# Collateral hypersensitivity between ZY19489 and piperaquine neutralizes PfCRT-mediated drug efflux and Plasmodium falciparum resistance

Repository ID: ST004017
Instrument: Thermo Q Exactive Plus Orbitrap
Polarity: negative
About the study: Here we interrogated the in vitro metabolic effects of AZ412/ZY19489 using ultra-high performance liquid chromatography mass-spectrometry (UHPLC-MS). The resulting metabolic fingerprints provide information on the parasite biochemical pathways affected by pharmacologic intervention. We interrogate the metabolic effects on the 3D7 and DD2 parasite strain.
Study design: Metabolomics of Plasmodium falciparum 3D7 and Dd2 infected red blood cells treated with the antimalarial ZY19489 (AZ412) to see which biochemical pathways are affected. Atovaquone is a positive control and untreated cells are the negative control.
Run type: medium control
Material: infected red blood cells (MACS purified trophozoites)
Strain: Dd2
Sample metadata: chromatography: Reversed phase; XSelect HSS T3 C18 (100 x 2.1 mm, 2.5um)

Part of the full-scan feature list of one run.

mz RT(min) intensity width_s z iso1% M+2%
439.355 19.57 3.2e5 7 1 29 -
302.190 19.57 2.2e5 5 1 29 35
283.239 19.57 1.6e5 6 - - -
479.386 19.57 1.0e5 6 - - -
499.376 19.57 1.0e5 5 - - -
418.201 19.57 7.2e4 4 - - -
388.208 19.57 6.8e4 3 - - -
363.230 19.58 2.8e5 6 1 23 -
294.219 19.58 1.8e5 4 - - -
379.225 19.58 1.5e5 25 - - -
317.224 19.58 1.4e5 5 - - -
437.339 19.58 1.3e5 7 - - -
350.282 19.58 1.3e5 7 - - -
279.172 19.58 1.2e5 5 - - -
321.189 19.58 1.2e5 4 - - -
369.313 19.58 8.9e4 5 - - -
404.270 19.58 8.0e4 8 - - -
373.227 19.58 7.8e4 11 - - -
360.240 19.59 6.2e5 9 1 18 9
288.218 19.59 4.6e5 5 1 17 -
325.250 19.59 4.3e5 5 1 21 -
364.214 19.59 4.1e5 12 1 21 -
414.306 19.59 2.9e5 12 1 20 -
322.186 19.59 2.9e5 5 - - -
395.328 19.59 2.7e5 5 - - -
317.201 19.59 2.5e5 6 - - -
322.203 19.59 2.5e5 57 - - -
382.224 19.59 2.0e5 39 - - -
324.195 19.59 1.9e5 5 - - -
346.224 19.59 1.5e5 20 - - -
303.203 19.59 1.3e5 3 - - -
480.345 19.59 1.2e5 7 - - -
282.227 19.59 1.2e5 6 - - -
353.318 19.59 1.2e5 9 - - -
424.235 19.59 1.1e5 44 - - -
332.200 19.59 9.8e4 3 - - -
328.250 19.59 9.6e4 4 - - -
537.391 19.59 9.4e4 8 - - -
319.198 19.59 9.1e4 3 - - -
482.397 19.59 9.1e4 2 - - -
420.240 19.59 8.6e4 54 - - -
298.239 19.59 8.4e4 22 - - -
346.143 19.59 8.0e4 2 - - -
361.214 19.59 7.7e4 35 - - -
404.222 19.59 7.6e4 5 - - -
304.169 19.59 7.2e4 6 - - -
415.238 19.59 7.1e4 5 - - -
438.250 19.59 6.9e4 15 - - -
400.190 19.59 6.8e4 3 - - -
301.206 19.60 3.6e5 4 - - -
378.229 19.60 3.3e5 23 - - -
336.195 19.60 2.8e5 5 - - -
393.271 19.60 2.5e5 5 - - -
356.201 19.60 2.3e5 5 1 28 33
268.156 19.60 2.1e5 6 - - -
250.182 19.60 1.8e5 6 - - -
338.192 19.60 9.2e4 6 - - -
419.269 19.60 8.9e4 4 - - -
351.206 19.60 7.8e4 10 - - -
357.248 19.60 7.6e4 13 - - -
377.222 19.60 7.5e4 19 - - -
418.293 19.60 7.5e4 3 - - -
443.313 19.60 6.8e4 5 - - -
346.260 19.61 2.5e5 6 - - -
349.214 19.61 1.5e5 5 - - -
326.315 19.61 1.4e5 6 - - -
322.216 19.61 1.2e5 4 - - -
336.255 19.61 8.2e4 3 - - -
592.543 19.62 2.6e5 3 1 38 -
650.476 19.63 5.9e5 5 1 39 -
501.277 19.63 3.7e5 5 1 23 -
408.310 19.63 3.6e5 7 1 22 -
432.331 19.63 2.9e5 6 - - -
723.566 19.63 2.8e5 4 1 46 -
609.522 19.63 2.8e5 5 1 38 -
500.281 19.63 2.7e5 5 - - -
647.538 19.63 2.4e5 3 1 39 -
422.295 19.63 2.0e5 6 - - -
637.455 19.63 1.9e5 5 - - -
625.517 19.63 1.8e5 5 1 44 -
716.536 19.63 1.7e5 4 - - -
386.328 19.63 1.6e5 6 - - -
431.335 19.63 1.5e5 6 - - -
362.218 19.63 1.3e5 3 - - -
624.460 19.63 1.3e5 3 - - -
667.475 19.63 1.2e5 5 - - -
364.281 19.63 1.1e5 5 - - -
583.506 19.63 1.1e5 3 - - -
648.460 19.63 1.1e5 5 - - -
608.538 19.63 1.1e5 3 - - -
607.506 19.63 1.1e5 5 - - -
663.471 19.63 1.1e5 7 - - -
412.234 19.63 9.1e4 10 - - -
487.301 19.63 8.9e4 3 - - -
694.575 19.63 8.8e4 3 - - -
681.518 19.63 8.7e4 3 - - -
718.503 19.63 8.2e4 5 - - -
278.213 19.63 7.1e4 7 - - -
362.284 19.64 4.2e5 6 - - -
668.487 19.64 2.2e5 5 1 37 -
576.403 19.64 2.2e5 5 - - -
690.508 19.64 2.2e5 5 - - -
471.293 19.64 2.1e5 6 - - -
649.554 19.64 1.6e5 5 - - -
688.492 19.64 1.6e5 5 - - -
721.550 19.64 1.5e5 4 - - -
545.284 19.64 1.4e5 6 - - -
345.227 19.64 1.3e5 7 - - -
675.603 19.64 1.2e5 3 - - -
402.340 19.64 9.5e4 3 - - -
565.207 19.64 8.8e4 4 - - -
758.514 19.64 8.8e4 3 - - -
555.475 19.64 7.3e4 3 - - -
526.496 19.64 7.0e4 3 - - -
543.225 19.66 1.6e5 5 - - -
716.557 19.66 1.5e5 4 - - -
665.523 19.66 1.2e5 3 - - -
684.616 19.66 7.0e4 4 - - -
662.585 19.67 6.8e5 5 1 43 -
357.277 19.67 6.3e5 6 1 19 -
344.224 19.67 5.4e5 8 - - -
384.195 19.67 5.3e5 6 1 22 31
716.487 19.67 5.2e5 4 1 45 -
430.256 19.67 3.7e5 5 - - -
449.264 19.67 3.7e5 7 1 29 -
667.503 19.67 3.4e5 6 1 41 -
703.539 19.67 3.3e5 5 1 46 -
666.471 19.67 3.0e5 5 - - -
336.291 19.67 2.8e5 5 - - -
260.187 19.67 2.8e5 5 - - -
405.234 19.67 2.3e5 6 - - -
333.232 19.67 2.2e5 5 - - -
652.492 19.67 2.1e5 5 1 38 -
757.511 19.67 2.0e5 4 - - -
636.460 19.67 1.5e5 5 - - -
634.481 19.67 1.4e5 5 - - -
425.219 19.67 1.3e5 6 - - -
611.538 19.67 1.3e5 5 - - -
544.287 19.67 1.3e5 6 - - -
568.434 19.67 1.2e5 3 - - -
593.527 19.67 1.2e5 5 - - -
719.534 19.67 1.1e5 5 - - -
367.280 19.67 1.1e5 3 - - -
465.238 19.67 1.1e5 4 - - -
527.480 19.67 9.1e4 3 - - -
664.455 19.67 9.0e4 5 - - -
377.208 19.67 8.9e4 3 - - -
678.471 19.67 8.8e4 3 - - -
363.287 19.67 8.7e4 5 - - -
665.487 19.67 8.0e4 3 - - -
322.198 19.67 8.0e4 2 - - -
604.447 19.67 7.8e4 3 - - -
376.250 19.67 7.7e4 6 - - -
425.230 19.67 7.3e4 4 - - -
339.237 19.67 7.1e4 4 - - -
675.533 19.67 6.9e4 3 - - -
327.237 19.67 2.3e5 9 - - -
331.216 19.67 1.5e5 7 - - -
595.506 19.67 8.2e4 6 - - -
371.327 19.68 8.4e4 6 - - -
274.182 19.68 7.5e4 5 - - -
359.293 19.69 3.6e5 7 1 19 -
441.407 19.69 1.6e5 5 - - -
321.227 19.69 1.5e5 7 - - -
415.282 19.69 1.2e5 53 - - -
304.169 19.69 9.3e4 6 - - -
484.412 19.69 7.9e4 5 - - -
495.261 19.69 7.1e4 2 - - -
373.244 19.70 3.5e5 7 1 21 -
263.213 19.70 3.0e5 5 - - -
636.533 19.70 2.0e5 5 1 49 -
304.192 19.70 1.4e5 10 - - -
257.176 19.70 1.1e5 5 - - -
349.222 19.70 9.6e4 16 - - -
381.313 19.70 8.0e4 15 - - -
291.161 19.70 7.1e4 3 - - -
293.176 19.70 7.0e4 4 - - -
306.193 19.70 6.8e4 7 - - -
385.272 19.71 5.5e5 22 1 22 -
359.212 19.71 3.0e5 7 1 33 34
262.182 19.71 2.6e5 11 - - -
384.276 19.71 2.2e5 6 - - -
358.216 19.71 2.2e5 21 - - -
301.250 19.71 1.5e5 7 - - -
404.227 19.71 1.1e5 6 - - -
413.339 19.71 9.6e4 37 - - -
578.418 19.71 9.4e4 6 - - -
398.266 19.71 8.5e4 5 - - -
366.249 19.71 8.4e4 44 - - -
343.297 19.71 8.4e4 6 - - -
356.264 19.71 7.1e4 11 - - -
474.263 19.71 6.9e4 3 - - -
323.235 19.72 3.9e5 7 1 22 -
280.180 19.72 3.7e5 5 1 14 -
395.256 19.72 2.0e5 57 - - -
339.266 19.72 1.7e5 8 - - -
536.371 19.72 1.5e5 5 - - -
608.429 19.72 1.1e5 3 - - -
411.251 19.72 1.1e5 46 - - -
375.230 19.72 8.9e4 52 - - -
359.220 19.72 8.8e4 18 - - -
430.301 19.72 7.9e4 6 - - -
367.297 19.72 7.5e4 13 - - -
469.329 19.72 7.1e4 5 - - -
355.225 19.73 4.4e5 7 1 18 -
410.339 19.73 3.4e5 5 1 24 -
355.297 19.73 3.3e5 6 - - -
250.153 19.73 1.4e5 5 - - -
410.275 19.73 7.9e4 7 - - -
426.323 19.73 7.2e4 6 - - -
286.203 19.74 3.8e5 5 - - -
294.208 19.74 3.7e5 17 1 18 56
331.180 19.74 2.5e5 10 - - -
279.161 19.74 1.9e5 5 - - -
304.156 19.74 8.5e4 6 - - -
592.434 19.74 7.8e4 3 - - -
258.171 19.74 7.4e4 4 - - -
283.239 19.74 7.3e4 6 - - -
333.177 19.74 7.2e4 7 - - -
293.140 19.74 7.0e4 4 - - -
316.229 19.75 2.0e5 6 - - -
470.397 19.75 1.8e5 10 - - -
661.554 19.75 1.4e5 5 - - -
418.293 19.75 8.4e4 5 - - -
481.293 19.75 8.1e4 7 - - -
388.234 19.75 8.0e4 5 - - -
356.318 19.75 7.5e4 3 - - -
644.466 19.75 7.4e4 2 - - -
349.250 19.76 5.9e5 8 1 23 -
390.243 19.76 1.1e5 14 - - -
332.170 19.76 1.0e5 70 - - -
325.203 19.76 1.0e5 13 - - -
313.222 19.76 8.3e4 10 - - -
405.259 19.76 7.4e4 10 - - -
335.211 19.77 6.7e5 16 1 13 -
385.227 19.77 2.9e5 9 1 23 34
373.235 19.77 2.4e5 7 - - -
372.195 19.77 1.7e5 6 - - -
440.264 19.77 1.6e5 6 - - -
494.397 19.77 1.5e5 6 - - -
347.211 19.77 1.4e5 11 - - -
357.229 19.77 9.1e4 9 - - -
414.287 19.77 8.2e4 10 - - -
371.256 19.78 4.0e5 18 1 16 -
396.240 19.78 2.3e5 18 1 27 -
318.229 19.78 1.9e5 6 - - -
376.214 19.78 1.1e5 71 - - -
526.459 19.78 1.1e5 20 - - -
415.355 19.78 1.0e5 6 - - -
333.123 19.78 8.7e4 3 - - -
367.225 19.78 8.6e4 9 - - -
283.203 19.78 8.1e4 14 - - -
439.267 19.78 7.6e4 3 - - -
333.227 19.78 6.8e4 7 - - -
364.250 19.79 6.2e5 10 1 21 -
392.209 19.79 4.0e5 5 1 19 -
292.205 19.79 3.9e5 5 - - -
256.229 19.79 3.5e5 5 - - -
322.240 19.79 2.4e5 15 - - -
296.224 19.79 2.3e5 6 - - -
347.235 19.79 2.0e5 37 - - -
365.222 19.79 1.3e5 5 - - -
294.203 19.79 1.2e5 3 - - -
408.324 19.79 1.2e5 5 - - -
437.266 19.79 9.9e4 66 - - -
390.265 19.79 9.5e4 10 - - -
293.224 19.79 8.9e4 7 - - -
385.235 19.79 8.6e4 9 - - -
397.235 19.79 8.4e4 15 - - -
428.185 19.79 8.2e4 3 - - -
543.363 19.79 7.9e4 3 - - -
345.276 19.79 6.8e4 4 - - -
305.209 19.80 2.8e5 5 - - -
696.317 19.80 2.7e5 15 - - -
413.266 19.80 1.5e5 35 - - -
435.270 19.80 9.1e4 3 - - -
281.188 19.80 8.2e4 10 - - -
434.274 19.80 7.6e4 2 - - -
400.190 19.80 7.1e4 5 - - -
544.967 19.81 4.7e5 5 - - -
285.127 19.82 3.3e5 5 - - -
394.216 19.82 3.1e5 5 1 32 35
358.239 19.82 2.4e5 5 - - -
328.169 19.82 2.0e5 5 - - -
323.271 19.82 1.9e5 6 - - -
393.349 19.82 1.8e5 6 - - -
429.326 19.82 1.6e5 6 - - -
293.196 19.82 1.3e5 7 - - -
478.318 19.82 1.3e5 7 - - -
340.228 19.82 1.3e5 5 - - -
294.219 19.82 1.1e5 5 - - -
428.266 19.82 1.1e5 15 - - -
528.475 19.82 9.3e4 11 - - -
452.266 19.82 7.7e4 6 - - -
388.248 19.82 7.6e4 8 - - -
399.243 19.82 7.3e4 6 - - -
362.211 19.82 7.2e4 9 - - -
345.240 19.82 7.1e4 3 - - -
695.313 19.83 6.5e5 15 - - -
275.187 19.83 5.8e5 6 1 15 -
316.169 19.83 4.7e5 6 1 16 31
418.261 19.83 3.3e5 6 1 24 -
361.227 19.83 2.1e5 9 - - -
425.267 19.83 1.7e5 19 - - -
307.203 19.83 1.7e5 6 - - -
253.218 19.83 1.5e5 16 - - -
265.145 19.83 1.2e5 4 - - -
346.239 19.83 1.1e5 9 - - -
423.251 19.83 8.6e4 61 - - -
405.240 19.83 7.4e4 11 - - -
343.213 19.83 7.1e4 2 - - -
384.240 19.84 2.9e5 6 1 27 -
365.197 19.84 1.9e5 5 - - -
403.261 19.84 1.4e5 11 - - -
526.496 19.84 1.2e5 6 - - -
317.245 19.84 9.3e4 3 - - -
429.334 19.84 8.8e4 10 - - -
430.249 19.84 6.8e4 5 - - -
251.153 19.85 5.8e5 5 1 14 -
395.245 19.85 3.8e5 4 - - -
362.283 19.85 3.4e5 7 1 22 -
407.269 19.85 2.4e5 14 - - -
386.255 19.85 1.7e5 20 - - -
389.245 19.85 1.5e5 15 - - -
431.313 19.85 1.3e5 19 - - -
362.246 19.85 1.2e5 7 - - -
401.222 19.85 1.1e5 41 - - -
276.197 19.85 1.0e5 9 - - -
360.195 19.85 9.9e4 5 - - -
391.238 19.85 8.2e4 13 - - -
426.298 19.85 7.9e4 8 - - -
448.271 19.85 7.6e4 11 - - -
373.263 19.85 7.3e4 13 - - -
345.219 19.85 7.0e4 14 - - -
473.219 19.86 2.7e5 5 1 27 -
390.229 19.86 2.0e5 10 - - -
419.233 19.86 1.4e5 11 - - -
349.143 19.86 1.2e5 5 - - -
285.227 19.86 1.0e5 5 - - -
344.200 19.86 8.5e4 5 - - -
352.269 19.86 8.3e4 15 - - -
325.222 19.86 8.1e4 5 - - -
308.182 19.86 7.7e4 7 - - -
414.206 19.86 6.7e4 6 - - -
397.271 19.86 4.2e5 14 1 21 -
373.227 19.86 2.5e5 7 - - -
306.185 19.86 2.0e5 11 - - -
607.507 19.86 1.5e5 6 - - -
392.318 19.86 1.1e5 16 - - -
307.156 19.86 9.8e4 3 - - -
440.339 19.86 8.8e4 2 - - -
375.224 19.86 8.8e4 4 - - -
432.332 19.87 6.7e5 6 1 19 -
330.229 19.87 6.0e5 13 1 20 -
621.522 19.87 5.3e5 4 1 35 -
457.402 19.87 4.8e5 6 1 27 -
262.145 19.87 3.8e5 5 - - -
431.335 19.87 3.0e5 6 - - -
595.507 19.87 2.3e5 4 - - -
611.539 19.87 1.5e5 3 - - -
411.243 19.87 1.4e5 6 - - -
281.176 19.87 1.1e5 7 - - -
509.360 19.87 9.6e4 15 - - -
255.197 19.87 9.4e4 7 - - -
356.200 19.87 8.7e4 5 - - -
680.596 19.87 8.5e4 3 - - -
596.538 19.87 8.5e4 3 - - -
443.386 19.87 7.0e4 3 - - -
291.161 19.88 6.9e5 5 1 17 -
408.310 19.88 4.6e5 5 1 20 -
653.622 19.88 3.7e5 5 1 45 -
290.177 19.88 3.4e5 14 - - -
304.169 19.88 2.2e5 6 - - -
422.295 19.88 2.0e5 5 - - -
597.523 19.88 1.5e5 5 - - -
385.180 19.88 1.4e5 4 - - -
636.533 19.88 1.4e5 4 - - -
649.554 19.88 9.4e4 3 - - -
384.266 19.88 9.3e4 5 - - -
675.604 19.88 9.2e4 2 - - -
309.255 19.88 9.0e4 4 - - -
419.256 19.88 8.9e4 56 - - -
647.538 19.88 8.4e4 2 - - -
692.560 19.88 8.3e4 3 - - -
277.145 19.90 5.6e5 5 1 20 -
433.357 19.90 2.4e5 6 - - -
345.232 19.90 1.2e5 11 - - -
430.293 19.90 8.3e4 3 - - -
435.354 19.90 7.8e4 3 - - -
386.328 19.90 7.3e4 3 - - -
373.271 19.91 4.6e5 6 1 18 -
265.181 19.91 4.2e5 5 - - -
351.224 19.91 3.9e5 5 - - -
365.245 19.91 3.9e5 52 - - -
427.318 19.91 3.5e5 6 1 25 -
346.203 19.91 2.8e5 6 - - -
372.276 19.91 2.6e5 5 - - -
543.363 19.91 1.8e5 5 - - -
662.586 19.91 1.8e5 5 - - -
515.369 19.91 1.7e5 7 - - -
